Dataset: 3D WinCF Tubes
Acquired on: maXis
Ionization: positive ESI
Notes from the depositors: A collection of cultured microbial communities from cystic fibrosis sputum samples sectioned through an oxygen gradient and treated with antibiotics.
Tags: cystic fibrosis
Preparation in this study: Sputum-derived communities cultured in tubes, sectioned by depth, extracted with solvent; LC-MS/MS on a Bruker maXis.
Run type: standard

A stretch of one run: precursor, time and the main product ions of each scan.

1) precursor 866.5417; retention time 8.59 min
mz,intensity
127.1506,16
135.1128,17
153.1667,20
184.0670,28
269.9254,21
341.3222,16
562.2285,16
591.5333,18
599.5021,20
603.5310,31
604.5334,18
605.5474,100
611.5424,18
727.6038,19
749.5342,18
751.5547,17
808.5833,16
809.6185,21

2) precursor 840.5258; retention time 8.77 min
mz,intensity
86.0952,9
146.9776,15
157.1184,9
184.0711,100
185.0760,18
242.0074,9
269.1875,9
577.5170,11
578.5291,13
579.5267,17
598.4816,8
656.5797,9
666.4803,9
782.5675,42
783.5626,10
784.5855,8
837.6099,10
838.6163,10

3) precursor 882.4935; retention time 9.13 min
mz,intensity
102.0905,16
180.1453,18
184.0761,34
279.0615,14
283.0165,22
283.9981,30
305.9785,100
306.0627,15
306.9868,41
526.3409,17
578.5173,22
604.5109,19
605.5482,26
625.5257,15
723.4825,17
782.5782,24
783.5677,19
882.4929,37

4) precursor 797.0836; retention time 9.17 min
mz,intensity
82.1121,15
102.9863,13
184.0719,100
195.1470,16
227.1749,14
309.3300,15
653.5499,22
654.5609,13
657.5804,17
659.5821,17
760.6176,27
766.6710,16
780.5583,12
782.5543,59
782.7446,13
783.5566,23
794.5717,20
794.6099,24

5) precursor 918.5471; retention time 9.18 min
mz,intensity
86.0973,38
125.0920,41
146.9825,44
184.0673,59
204.0855,43
267.9984,37
284.0021,41
399.9783,41
598.5303,35
602.1590,41
619.5319,31
723.5006,31
735.6548,31
756.5381,35
782.5638,100
784.5867,32
860.5971,36
914.7452,54

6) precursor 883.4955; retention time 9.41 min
mz,intensity
184.0732,27
207.9928,16
267.2729,13
268.0004,12
268.9941,12
281.9997,13
283.9977,12
289.9781,12
305.9776,100
306.9819,17
307.9746,16
383.0337,11
603.5348,29
605.5408,16
606.5526,23
757.5275,12
782.5689,13
880.6599,12

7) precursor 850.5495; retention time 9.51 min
mz,intensity
146.9763,17
175.1352,16
184.0721,100
185.0774,12
283.9942,12
305.9840,34
339.2908,12
552.5092,27
577.5219,12
599.4944,26
662.6293,14
666.5789,16
668.5949,17
723.4960,18
782.5654,54
783.5561,22
792.5809,17
847.3995,11

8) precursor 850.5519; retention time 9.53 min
mz,intensity
184.0700,100
264.2788,16
277.2083,15
281.9786,15
297.0153,15
305.9740,24
413.8896,16
577.5234,23
578.5128,14
588.5684,15
599.4994,23
667.5233,15
723.4922,27
724.4991,18
780.5659,14
781.5347,23
782.5663,35
783.5742,30

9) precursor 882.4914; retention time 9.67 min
mz,intensity
164.0076,10
194.0597,10
200.1213,13
223.9175,10
265.9952,14
283.0213,22
283.9939,22
303.9881,10
305.9784,100
306.9776,23
337.2790,11
339.2790,11
553.5222,11
603.5323,26
603.6081,12
607.5824,12
872.5284,10
882.4847,38

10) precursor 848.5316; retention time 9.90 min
mz,intensity
145.0855,9
175.1269,9
184.0699,100
185.0705,14
203.1229,15
206.8162,8
264.2654,9
366.1821,8
577.5302,9
578.2344,8
721.4810,23
723.4865,9
780.5468,36
781.5480,15
782.5778,34
783.5682,18
808.0004,9
844.6567,9

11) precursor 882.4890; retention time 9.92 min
mz,intensity
174.2048,10
208.0009,15
268.0028,18
274.1712,10
283.0175,14
283.9965,11
284.9992,11
285.9946,11
297.2547,12
303.9818,15
305.9795,100
306.9766,31
603.5331,20
604.5400,19
606.5417,12
780.5573,12
880.4786,34
882.4946,29

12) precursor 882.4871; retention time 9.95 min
mz,intensity
164.0073,11
184.0682,22
239.2318,12
265.7929,11
267.0876,13
268.0221,11
283.0191,14
304.0000,10
305.9795,100
306.9771,29
307.9835,29
578.5210,10
579.5227,10
605.5439,22
606.5518,17
810.5958,12
880.4821,24
882.4862,50
